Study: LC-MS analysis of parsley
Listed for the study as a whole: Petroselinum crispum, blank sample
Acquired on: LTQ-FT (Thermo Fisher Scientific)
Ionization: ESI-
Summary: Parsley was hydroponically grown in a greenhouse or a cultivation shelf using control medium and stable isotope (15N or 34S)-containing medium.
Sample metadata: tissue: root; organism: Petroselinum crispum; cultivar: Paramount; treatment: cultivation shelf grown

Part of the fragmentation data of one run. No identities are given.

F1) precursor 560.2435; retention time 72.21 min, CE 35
253.9964	79
321.1683	18
328.2397	20
348.1528	15
360.1913	15
383.1805	36
394.1907	21
397.2582	49
429.4908	12
431.0672	31
446.4285	15
482.4424	48
508.3045	39
514.3170	43
514.9435	44
516.4598	85
524.3335	16
526.5797	55
532.1844	15
538.8476	27
542.1846	100
552.3420	14

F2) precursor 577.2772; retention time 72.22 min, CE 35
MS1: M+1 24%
203.2040	4
272.3099	52
310.3622	5
312.3262	10
336.3845	4
357.3045	49
366.0997	5
383.1964	17
397.4154	11
400.6857	4
401.2953	46
423.2302	6
427.4025	19
441.3473	100
443.4661	4
444.4673	3
445.2488	4
501.5259	13
517.2129	7
531.3497	4
541.3557	3
559.3495	4

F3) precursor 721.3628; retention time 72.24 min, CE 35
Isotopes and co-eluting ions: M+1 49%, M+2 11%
255.2343	54
313.9106	4
326.1976	2
391.3833	6
396.7370	7
465.3044	10
483.3602	10
493.5181	5
495.1638	8
541.5771	4
571.0502	5
623.5882	3
629.1897	4
647.6888	10
658.2640	4
675.2466	100
677.3094	9
680.7820	3
691.6791	7
697.6071	18
701.4427	3
703.3066	8

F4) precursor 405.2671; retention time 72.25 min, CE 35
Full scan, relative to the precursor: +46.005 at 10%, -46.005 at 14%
233.0951	2
313.0204	2
338.1139	3
341.2769	22
359.3214	100
361.3431	9
368.7917	3
373.1444	6
387.2900	13

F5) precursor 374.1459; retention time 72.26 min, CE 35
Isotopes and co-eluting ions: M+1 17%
156.9419	6
161.8922	11
207.2466	9
209.2435	54
211.2176	15
260.1617	7
270.2367	8
286.1591	7
291.2398	100
292.3525	15
294.2268	63
301.2537	7
311.1016	6
322.1818	7
328.0636	6
330.0574	19
337.1164	5
338.2329	5
340.1414	18
355.3011	91
356.3051	62
357.9259	7

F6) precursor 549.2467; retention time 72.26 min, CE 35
225.8109	86
255.2770	26
270.1506	24
272.2432	24
288.2349	43
289.0446	59
306.2612	52
307.2927	41
348.4205	82
363.1399	29
373.3564	47
375.3546	36
431.3795	28
439.2224	45
476.9346	54
489.3356	46
497.5191	28
505.3459	100
513.5951	29
517.2744	53
521.5190	27
531.3799	70

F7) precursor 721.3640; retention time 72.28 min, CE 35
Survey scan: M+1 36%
235.1166	3
255.3120	42
339.1572	2
391.3372	7
397.1738	11
401.0751	6
409.0804	4
429.2251	8
449.1724	2
464.2965	3
465.3516	20
478.2180	3
482.7144	7
520.4081	3
563.3004	2
622.6911	2
660.5124	5
675.2569	100
685.4348	5
698.2191	2
703.3576	14
705.6111	7

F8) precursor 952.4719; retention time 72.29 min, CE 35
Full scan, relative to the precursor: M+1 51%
306.1075	19
475.5334	6
564.3292	8
582.9794	7
583.6634	15
609.4086	5
627.4943	13
645.4695	57
661.5202	8
679.4789	100
739.8921	5
788.3613	8
793.9070	11
814.4413	12
815.2396	7
816.1710	32
823.4167	19
859.4030	12
890.5447	16
908.4207	8
933.3787	8
934.4642	71

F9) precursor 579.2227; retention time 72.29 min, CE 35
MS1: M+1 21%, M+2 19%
177.9894	9
193.1165	100
271.0307	8
272.2221	15
273.2679	13
340.8730	8
353.2022	24
355.3044	31
358.4442	24
370.3052	8
371.3539	15
401.2217	18
442.3732	35
443.3643	20
517.3216	7
518.5073	15
531.3468	36
535.5364	20
560.9266	37
561.5859	27
564.4355	10
570.4844	10

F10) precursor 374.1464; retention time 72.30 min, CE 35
162.0082	9
189.1882	4
207.0293	3
209.1578	44
211.1729	11
219.8543	4
230.7615	7
246.1123	5
273.2847	7
291.1974	100
292.2868	4
294.2724	75
298.9850	10
312.3360	7
330.3046	9
331.2957	3
339.2260	7
340.2922	9
345.3307	10
355.4308	75
356.3806	34
357.3514	9

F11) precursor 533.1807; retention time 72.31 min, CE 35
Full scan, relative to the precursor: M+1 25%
193.0555	43
258.0424	16
260.1855	10
285.9267	13
298.2261	12
323.1544	40
351.2148	16
399.3920	13
411.2775	16
415.4309	28
437.4349	31
446.7782	10
463.4540	24
470.3443	32
479.1077	21
487.2130	57
488.3858	33
495.3433	12
496.4814	13
497.2591	49
498.3555	88
515.2411	100

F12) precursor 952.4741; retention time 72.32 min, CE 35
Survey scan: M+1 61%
306.2193	23
572.5302	4
583.4421	18
609.4895	8
627.0312	4
627.8441	6
645.4052	90
646.1003	3
661.5117	10
679.4815	76
800.7200	5
802.6833	9
814.3304	11
815.1353	11
816.3373	40
822.8354	4
823.5549	33
906.1188	3
909.7009	4
921.5838	4
934.5007	100
942.7847	5

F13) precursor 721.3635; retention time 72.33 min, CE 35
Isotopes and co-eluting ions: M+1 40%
255.3086	52
266.0414	4
373.2086	3
388.3416	4
391.0119	4
397.0647	22
409.3401	4
459.6627	4
469.3213	4
481.1653	7
483.3977	11
566.3120	4
599.2797	8
613.4544	4
624.5130	3
659.6824	3
675.1552	100
675.7657	4
678.1002	7
689.3206	5
702.4511	8
703.3441	11

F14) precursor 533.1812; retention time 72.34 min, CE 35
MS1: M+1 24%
193.2243	24
244.0387	27
259.8205	29
309.3395	11
339.4136	11
369.2850	31
371.2930	40
391.2010	16
415.3890	21
432.8682	23
445.1683	12
450.2408	9
470.4030	18
486.4839	21
487.4692	29
497.3840	100
498.5807	23
500.4655	12
501.1978	25
504.8338	13
515.2840	51
524.2300	29

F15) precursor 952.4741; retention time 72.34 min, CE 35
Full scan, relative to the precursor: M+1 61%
306.2171	19
583.5318	11
584.5154	22
610.6202	11
625.4865	23
628.2477	14
645.4553	90
646.4943	52
661.4422	9
679.3746	92
680.4488	68
789.3372	10
801.2781	28
815.3843	23
823.6555	44
824.5593	34
833.3472	24
895.5018	10
909.6029	15
918.3858	9
934.5222	75
935.4604	100

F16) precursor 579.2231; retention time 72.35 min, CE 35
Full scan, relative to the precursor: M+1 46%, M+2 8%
175.2060	15
179.1418	9
193.0417	100
207.1755	26
253.2488	15
284.8934	17
353.1978	14
355.1428	17
370.1717	8
371.3849	11
385.4766	8
425.4215	10
473.2455	8
482.9758	18
491.3455	10
518.9090	11
531.3048	46
533.1274	12
535.3898	32
546.3974	20
561.4406	87
564.3696	31

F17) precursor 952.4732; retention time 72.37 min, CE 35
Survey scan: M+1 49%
288.2574	3
306.2300	29
498.4839	4
583.6056	29
587.6365	3
601.5900	3
609.4509	13
617.8216	4
627.4530	10
645.5273	90
661.1642	12
679.4634	91
805.1031	3
814.2849	7
816.2933	25
823.1074	7
823.7300	22
890.5920	7
905.5518	3
917.5141	5
934.4186	100
935.4962	4

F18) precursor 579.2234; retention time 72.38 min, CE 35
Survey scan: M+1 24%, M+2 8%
174.8983	5
179.1889	5
193.0525	100
253.1257	11
271.0948	6
355.2123	19
357.8857	12
363.3474	8
367.2239	7
370.3417	7
371.3747	11
393.1624	11
447.2474	7
457.3456	13
506.0817	6
531.2620	18
533.2251	8
535.2348	15
546.3563	5
549.2876	8
561.2899	66
564.2308	26

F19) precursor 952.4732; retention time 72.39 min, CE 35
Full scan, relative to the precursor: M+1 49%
306.0887	22
583.4779	8
584.4140	8
610.2205	9
618.6511	6
625.4912	6
645.4528	33
646.5786	39
662.8959	10
679.4033	49
680.5178	84
773.3136	7
801.4611	33
817.1667	15
823.5764	31
824.6766	18
833.3977	31
859.7366	7
883.4641	6
934.4894	56
935.4785	100
936.5257	8

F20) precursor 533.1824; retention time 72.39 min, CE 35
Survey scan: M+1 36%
193.0308	100
236.2383	6
261.1897	12
268.7408	11
272.2297	7
286.8422	9
300.1812	10
339.2226	21
342.2351	15
366.1891	20
450.1608	16
455.1583	15
461.3698	14
465.3175	29
475.3353	6
486.9686	20
489.6798	44
495.9731	48
497.2842	43
504.3325	7
515.1688	78
515.8992	15

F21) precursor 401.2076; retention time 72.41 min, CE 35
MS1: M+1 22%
189.0526	3
203.1767	2
272.2807	5
274.2127	3
314.2924	5
355.3816	3
357.3089	100

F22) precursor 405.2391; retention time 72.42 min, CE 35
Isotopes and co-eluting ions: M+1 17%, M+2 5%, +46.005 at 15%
233.2445	7
260.1965	2
341.3862	10
343.3263	5
359.3224	67
361.3586	100
386.3684	2
387.3225	7

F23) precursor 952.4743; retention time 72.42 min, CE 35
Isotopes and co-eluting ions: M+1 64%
306.0201	34
583.6726	15
609.4096	10
625.2639	15
645.4771	58
646.5588	32
661.4860	7
662.5342	8
679.5247	66
680.5941	48
773.1249	6
789.4838	9
801.3475	45
815.3304	10
816.9960	9
823.4352	23
824.4053	21
833.2863	20
917.7285	8
934.4422	100
935.4560	71
936.6138	9

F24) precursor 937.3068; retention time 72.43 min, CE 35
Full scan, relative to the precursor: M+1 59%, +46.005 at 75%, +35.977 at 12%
441.2224	2
471.2991	2
593.4508	2
757.3698	5
773.2308	5
779.5041	2
799.2861	100
851.1324	2
901.3831	3
918.7540	3
919.6541	2

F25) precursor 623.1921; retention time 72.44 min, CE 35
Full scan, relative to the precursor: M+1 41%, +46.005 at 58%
217.1414	5
427.2439	9
429.1833	3
444.1755	5
459.3433	13
503.2374	100
579.2734	10
604.5396	6

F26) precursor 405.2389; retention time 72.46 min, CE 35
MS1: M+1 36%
233.2740	10
278.3422	6
341.3314	9
343.3087	6
359.2785	37
361.3065	100
387.3748	3

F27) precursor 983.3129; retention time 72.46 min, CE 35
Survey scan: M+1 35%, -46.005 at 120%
306.0946	17
371.4460	13
373.0771	15
479.4398	29
490.3961	39
531.1913	49
537.3098	32
611.2918	42
628.9697	25
669.6920	17
683.3689	36
708.9514	10
815.1182	29
829.3199	10
854.3744	16
863.4207	38
922.5984	34
937.1223	49
938.4127	70
939.5273	100
965.3319	18
968.1732	35

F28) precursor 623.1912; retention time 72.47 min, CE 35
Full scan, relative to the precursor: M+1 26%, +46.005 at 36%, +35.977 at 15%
217.0382	3
306.2387	3
427.3123	10
429.2682	4
444.2894	5
459.3333	21
503.2621	100
570.4174	4
579.2169	14
595.2261	2
604.4149	5

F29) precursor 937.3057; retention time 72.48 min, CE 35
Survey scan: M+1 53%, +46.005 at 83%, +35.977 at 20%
649.0775	3
773.4413	6
799.3866	100

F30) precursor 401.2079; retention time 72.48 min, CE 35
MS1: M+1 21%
193.2186	2
203.2594	4
254.1532	3
255.2175	2
272.2274	5
274.1967	5
314.3385	3
355.1765	5
357.2571	100
373.4512	2
383.3883	5

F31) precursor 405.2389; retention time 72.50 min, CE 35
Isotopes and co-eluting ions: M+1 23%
233.2461	7
278.2110	6
341.2578	5
343.3361	4
359.2487	21
361.2940	100
387.2721	2

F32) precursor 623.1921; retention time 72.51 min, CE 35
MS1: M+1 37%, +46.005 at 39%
217.0379	5
427.2238	8
429.1954	3
443.2764	4
444.2438	8
459.1944	21
489.2170	2
503.2948	100
576.9044	2
579.3074	11
604.4307	6

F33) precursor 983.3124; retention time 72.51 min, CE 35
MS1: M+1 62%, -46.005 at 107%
459.5027	16
564.5392	13
628.3048	28
709.7629	38
715.6683	17
801.5728	35
803.3245	16
837.1372	36
847.3678	15
874.3192	24
877.7880	16
886.2361	10
896.3322	10
905.7010	30
915.6578	35
937.0299	100
938.7374	27
945.5806	13
950.4562	53
960.9653	14
965.1006	12
979.6024	37

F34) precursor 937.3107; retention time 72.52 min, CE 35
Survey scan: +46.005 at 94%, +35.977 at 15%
471.4936	3
555.2142	3
580.9434	4
635.2825	4
649.3492	5
664.2117	3
750.5381	2
757.2654	2
773.3196	6
799.4085	100
813.2408	3
817.4166	3
890.8249	3

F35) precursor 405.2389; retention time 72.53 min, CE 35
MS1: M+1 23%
233.2030	5
234.2074	6
278.2212	3
279.1300	5
310.9915	4
343.3626	3
344.3104	4
359.2314	2
360.1988	16
361.3355	46
362.4035	100
388.2133	2

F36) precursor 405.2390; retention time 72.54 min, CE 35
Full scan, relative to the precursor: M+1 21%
233.2758	9
234.2103	5
260.2431	3
278.2133	8
279.2218	6
342.6797	3
343.3621	5
344.4085	5
359.4117	2
360.4457	19
361.3125	100
362.3313	95

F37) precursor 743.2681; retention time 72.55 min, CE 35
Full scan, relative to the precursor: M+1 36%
295.0889	13
366.8151	8
417.1400	10
507.5435	13
539.4763	20
550.8829	26
556.3599	11
567.3444	21
572.3054	12
579.6055	13
581.1196	7
606.1365	14
613.8262	8
625.3409	7
683.4616	28
692.3553	8
696.7491	21
697.3984	40
698.9564	9
711.1995	100
724.4321	16
725.6161	21

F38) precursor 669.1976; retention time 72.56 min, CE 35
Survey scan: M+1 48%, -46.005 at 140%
243.1694	38
294.0511	46
311.1327	21
367.6929	25
381.2812	20
461.3608	24
503.2200	40
513.4234	52
519.3521	37
528.4007	19
555.5783	16
565.2103	16
606.4371	17
609.2482	36
621.3688	32
623.4669	87
633.2634	29
635.6911	16
637.3057	21
639.5698	28
640.3248	18
651.5362	100

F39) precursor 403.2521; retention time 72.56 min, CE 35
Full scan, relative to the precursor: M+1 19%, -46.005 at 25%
147.1838	9
197.2527	5
205.0370	4
255.0609	3
261.7306	7
264.2300	3
274.1401	16
306.8837	6
309.1210	6
313.3181	5
331.3219	2
333.0614	3
339.3323	50
341.2394	11
343.9952	8
347.0509	2
357.2662	92
359.3402	100
371.1682	2
385.3097	18
386.2102	4
387.3141	5

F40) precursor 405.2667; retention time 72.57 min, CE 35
233.2893	8
278.1909	6
343.3668	5
359.3697	11
361.2987	100

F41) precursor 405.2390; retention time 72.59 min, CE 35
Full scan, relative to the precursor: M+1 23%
233.2508	10
234.2740	8
261.2209	3
278.2631	7
279.3420	6
343.3074	4
344.3191	5
359.4427	3
360.3795	8
361.3090	100
362.2961	98
387.2029	2
388.3544	2

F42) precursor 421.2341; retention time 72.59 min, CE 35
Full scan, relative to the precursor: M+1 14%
181.1064	18
223.2756	4
225.0577	100
249.1833	4
269.1786	13
275.3214	8
291.3356	4
316.6736	4
321.2910	6
325.3376	12
339.4221	9
343.0718	22
357.4393	34
375.1879	67
376.3270	5
377.2717	84
378.7660	4
385.3941	4
386.3972	5
403.2765	24
404.1342	12
406.3231	6

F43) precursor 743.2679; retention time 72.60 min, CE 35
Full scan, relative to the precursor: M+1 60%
349.3942	5
353.0699	4
438.3273	4
487.7662	5
499.5632	3
507.3511	22
534.3713	7
549.4050	3
551.0276	6
563.4995	6
597.2855	6
657.5091	3
660.2319	11
661.2342	13
681.5121	4
689.5062	3
696.3450	14
705.4385	5
707.1985	6
711.4789	100
725.1340	9
726.3290	6

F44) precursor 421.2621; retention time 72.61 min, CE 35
145.1059	6
153.1169	6
170.9992	6
181.0276	33
220.1427	10
225.0227	85
269.0579	7
323.0862	5
337.1091	11
339.3788	20
343.3738	10
344.2281	6
349.4247	8
357.2429	69
375.0194	53
375.7802	5
377.2586	100
389.6622	13
391.9593	5
393.2343	12
403.1039	35
413.0503	6

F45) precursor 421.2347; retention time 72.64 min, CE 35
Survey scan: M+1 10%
145.0643	4
181.0271	18
185.0139	6
208.8964	5
210.8649	3
225.0483	95
268.9001	5
273.2775	3
320.6995	6
325.3578	9
339.2998	24
341.3768	17
357.4122	81
359.3726	6
360.4247	5
375.0294	40
377.3801	100
387.2605	9
389.7078	5
393.3123	6
402.7499	13
403.3825	13

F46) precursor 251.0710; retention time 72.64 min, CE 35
81.9416	9
84.9328	11
96.8629	13
110.9452	9
122.9692	3
163.1529	15
169.0825	32
173.9253	5
175.0713	5
180.1378	8
183.0653	19
189.8789	5
195.2141	17
207.0307	100
208.1402	14
209.0646	13
210.8065	10
222.1437	44
223.1789	67
233.2074	24
234.0733	8
235.1086	3

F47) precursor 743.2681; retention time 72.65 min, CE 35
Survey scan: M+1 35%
501.2673	5
503.1492	8
517.4023	21
531.2392	27
549.1810	14
552.4539	7
555.8879	9
566.4233	25
600.4520	21
613.2103	5
624.5980	7
625.2492	5
639.0418	17
643.6074	5
680.3599	7
699.2689	21
699.8832	6
711.3666	100
712.4280	15
715.8794	13
725.4260	19
726.4053	15

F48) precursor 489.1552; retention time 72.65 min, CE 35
325.2460	39
336.3534	2
351.2021	100
353.2687	4
369.1830	27
443.1979	7
444.6932	2
451.1486	2
471.2309	9

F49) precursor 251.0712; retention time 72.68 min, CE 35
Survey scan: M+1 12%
79.9652	15
98.9728	6
110.0113	7
147.0316	32
163.1389	6
165.0720	5
179.1195	12
180.0500	8
181.0758	19
182.7869	10
189.0132	4
191.1721	15
194.0609	30
195.2070	7
204.1033	6
205.2388	10
207.1313	100
208.0060	76
209.1245	29
222.1617	52
223.1493	57
249.1652	5

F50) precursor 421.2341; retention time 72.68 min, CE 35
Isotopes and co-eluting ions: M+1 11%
181.0890	14
209.1590	3
225.0755	100
235.2402	3
241.0757	7
268.9034	11
275.1191	9
323.3413	3
325.3150	11
327.2669	5
337.1156	4
339.2733	25
356.7520	19
357.4150	65
370.9838	4
375.2613	44
377.2935	76
385.2587	4
389.2454	17
393.7043	3
403.1979	20
414.2627	4

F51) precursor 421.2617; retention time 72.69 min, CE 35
127.1232	3
138.0194	4
145.1534	4
181.1519	25
183.1459	4
225.1376	88
260.0431	4
275.2274	16
300.8928	4
325.3782	16
333.2192	4
339.2825	19
343.3209	10
345.3410	4
355.0997	4
357.3850	100
361.0715	9
367.0709	5
375.1925	50
377.3443	90
403.2582	37
405.0391	10

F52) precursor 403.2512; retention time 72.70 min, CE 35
177.0789	7
189.8102	8
191.2421	4
205.1102	19
233.2136	4
235.9552	4
239.2650	10
274.2724	9
276.2239	7
288.9040	6
306.7507	15
320.9498	6
321.7459	5
339.3144	37
356.7710	36
359.3216	100
367.0358	5
372.4435	7
374.8961	7
384.3453	6
385.3205	47
387.1794	18

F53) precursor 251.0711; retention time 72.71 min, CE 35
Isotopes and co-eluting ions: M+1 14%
146.0138	5
150.0348	8
180.1438	6
181.2319	4
194.2214	16
195.1429	9
206.2457	11
207.0877	100
207.9551	55
209.2203	9
222.1191	31
223.1397	81
233.1753	27
235.1133	5

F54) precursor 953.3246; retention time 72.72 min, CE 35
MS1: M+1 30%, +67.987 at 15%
351.1267	11
597.1910	30
609.3715	16
625.0078	15
645.4869	22
679.4771	22
680.2864	13
755.6996	17
756.3932	18
757.1555	25
759.0552	11
777.2479	38
789.2310	13
790.9127	14
801.3468	63
811.2267	14
815.3464	25
823.9100	11
833.2305	20
884.8957	12
934.3214	21
935.2211	100

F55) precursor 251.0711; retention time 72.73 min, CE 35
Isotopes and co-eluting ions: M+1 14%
95.0579	4
146.1210	6
148.8501	4
164.0340	4
166.0611	12
168.8968	9
174.2206	7
174.9553	7
176.9297	8
178.9639	5
193.7727	20
205.8743	12
207.1856	35
208.1022	61
208.9630	15
209.9364	5
222.2184	9
223.1609	47
224.1079	100
224.9314	7
233.0933	8
234.1914	20

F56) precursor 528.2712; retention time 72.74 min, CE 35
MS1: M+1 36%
318.2715	7
496.3237	100
510.5214	6
511.5361	3

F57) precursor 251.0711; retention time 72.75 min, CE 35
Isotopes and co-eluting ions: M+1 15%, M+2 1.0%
96.1014	11
116.9509	8
127.9387	6
149.0892	5
149.8055	10
165.1466	7
166.0294	6
170.2081	13
174.1175	6
179.9283	7
181.0475	15
193.0742	6
194.1175	17
206.1915	23
207.0984	90
208.0829	96
208.9940	82
209.9280	53
222.0785	47
223.2166	97
224.0634	100
237.1152	8

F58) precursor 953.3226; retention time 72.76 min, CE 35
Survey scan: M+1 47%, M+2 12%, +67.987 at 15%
339.0595	28
354.1880	21
583.3157	38
597.2058	95
625.3123	31
627.4882	26
679.4364	59
681.0679	21
711.3788	24
755.7523	32
756.5679	41
757.2716	83
759.2509	41
771.1943	55
777.4509	65
800.7418	28
801.5344	48
815.0630	48
905.3061	76
908.5172	21
934.3088	77
935.2559	100

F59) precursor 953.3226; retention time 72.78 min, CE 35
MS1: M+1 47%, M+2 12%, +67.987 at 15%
455.3937	24
597.3528	32
598.3395	37
636.2993	29
680.4442	31
756.4913	31
757.3417	83
758.2623	100
760.5591	25
776.9473	26
777.5798	24
778.3052	60
801.3381	25
802.4913	29
815.4985	29
816.3619	23
832.7546	23
834.3000	22
905.3630	41
910.2239	30
935.2837	61
936.2522	68

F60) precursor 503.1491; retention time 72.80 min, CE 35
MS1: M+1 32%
203.0198	6
251.1192	100
295.1802	99
339.0708	29
351.3640	11
363.6719	7
383.1652	9
387.1500	7
401.0937	7
415.0450	11
418.1289	34
443.7330	9
444.7076	7
457.2181	31
459.4019	10
466.3847	8
467.3436	9
468.4850	21
469.3396	12
484.3614	7
485.4051	15
488.2636	45

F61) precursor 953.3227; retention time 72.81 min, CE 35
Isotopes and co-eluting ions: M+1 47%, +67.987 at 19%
339.1376	15
401.2853	15
565.8371	12
597.3681	52
625.3418	23
645.5107	9
678.5382	10
679.3163	22
745.2041	10
755.6295	26
756.3005	15
757.3521	56
759.3401	15
771.5284	18
777.3654	76
801.3962	25
815.4625	10
823.4479	13
833.1288	20
893.4174	10
905.1916	34
935.2651	100

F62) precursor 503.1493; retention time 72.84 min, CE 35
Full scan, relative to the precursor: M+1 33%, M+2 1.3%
251.1575	100
261.0803	3
295.0240	20
367.1802	5
383.2218	6
388.9880	3
390.3061	4
402.8519	3
413.3712	4
418.2651	7
419.1559	3
443.1864	3
445.2890	2
456.6503	3
457.3315	10
458.1965	2
459.2537	15
466.1123	3
467.3452	5
485.2087	15
486.2650	3
488.3635	9

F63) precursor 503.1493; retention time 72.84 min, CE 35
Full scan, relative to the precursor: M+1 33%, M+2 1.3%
187.0100	8
251.0609	63
252.2199	100
284.9475	8
295.0564	53
295.9389	12
325.1348	10
338.9693	15
340.0734	11
375.3303	9
383.2229	15
384.2188	12
451.2219	7
457.9955	25
460.0729	35
466.3178	8
468.3372	25
469.3410	7
472.3084	12
485.5628	16
486.3171	28
488.6625	24
